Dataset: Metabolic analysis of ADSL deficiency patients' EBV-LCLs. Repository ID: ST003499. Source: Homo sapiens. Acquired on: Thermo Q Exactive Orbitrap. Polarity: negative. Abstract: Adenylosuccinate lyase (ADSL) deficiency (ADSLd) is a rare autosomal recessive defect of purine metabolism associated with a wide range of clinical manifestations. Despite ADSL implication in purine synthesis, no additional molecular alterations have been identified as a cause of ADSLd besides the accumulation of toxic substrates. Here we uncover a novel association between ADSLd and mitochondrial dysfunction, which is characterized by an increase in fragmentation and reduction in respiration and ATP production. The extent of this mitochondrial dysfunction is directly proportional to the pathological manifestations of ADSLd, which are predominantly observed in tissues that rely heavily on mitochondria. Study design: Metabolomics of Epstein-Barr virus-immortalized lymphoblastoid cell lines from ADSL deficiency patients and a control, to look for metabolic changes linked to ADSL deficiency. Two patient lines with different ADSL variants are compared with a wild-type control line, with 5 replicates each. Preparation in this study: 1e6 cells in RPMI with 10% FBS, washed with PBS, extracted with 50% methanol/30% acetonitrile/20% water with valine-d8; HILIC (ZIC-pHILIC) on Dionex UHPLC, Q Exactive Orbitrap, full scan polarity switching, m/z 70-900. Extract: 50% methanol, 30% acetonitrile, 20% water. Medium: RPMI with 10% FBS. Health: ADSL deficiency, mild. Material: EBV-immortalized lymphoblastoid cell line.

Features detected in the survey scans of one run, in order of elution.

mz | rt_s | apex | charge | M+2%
347.888 | 385 | 6.2e4 | - | -
175.826 | 385 | 5.7e4 | - | -
233.103 | 385 | 5.6e4 | - | -
87.009 | 386 | 2.3e5 | - | -
247.923 | 386 | 1.1e5 | - | -
280.983 | 386 | 6.3e4 | - | -
155.866 | 386 | 4.9e4 | - | -
116.072 | 387 | 4.0e5 | - | -
249.920 | 387 | 1.5e5 | - | -
135.024 | 387 | 1.3e5 | - | -
135.035 | 387 | 1.2e5 | - | -
192.988 | 387 | 9.2e4 | - | -
174.840 | 387 | 6.2e4 | - | -
417.181 | 388 | 3.3e5 | - | -
192.088 | 388 | 1.7e5 | - | -
242.062 | 388 | 9.5e4 | - | -
251.918 | 388 | 8.0e4 | - | -
153.869 | 388 | 7.7e4 | - | -
119.947 | 388 | 6.9e4 | - | -
198.023 | 388 | 6.1e4 | - | -
207.088 | 388 | 5.6e4 | - | -
173.829 | 390 | 4.7e5 | - | -
132.900 | 390 | 1.9e5 | - | -
96.960 | 390 | 1.2e5 | - | -
166.051 | 390 | 9.9e4 | - | -
328.169 | 390 | 6.5e4 | - | -
295.084 | 390 | 6.1e4 | - | -
217.048 | 390 | 5.9e4 | - | -
247.082 | 390 | 5.0e4 | - | -
132.921 | 391 | 8.3e4 | - | -
270.075 | 391 | 7.1e4 | - | -
141.924 | 391 | 6.3e4 | - | -
284.091 | 391 | 6.1e4 | - | -
217.072 | 391 | 5.4e4 | - | -
103.999 | 392 | 6.1e5 | - | -
195.811 | 392 | 5.2e5 | - | -
199.805 | 392 | 3.5e5 | - | -
160.842 | 392 | 3.0e5 | - | -
162.839 | 392 | 2.8e5 | - | -
258.057 | 392 | 1.5e5 | - | -
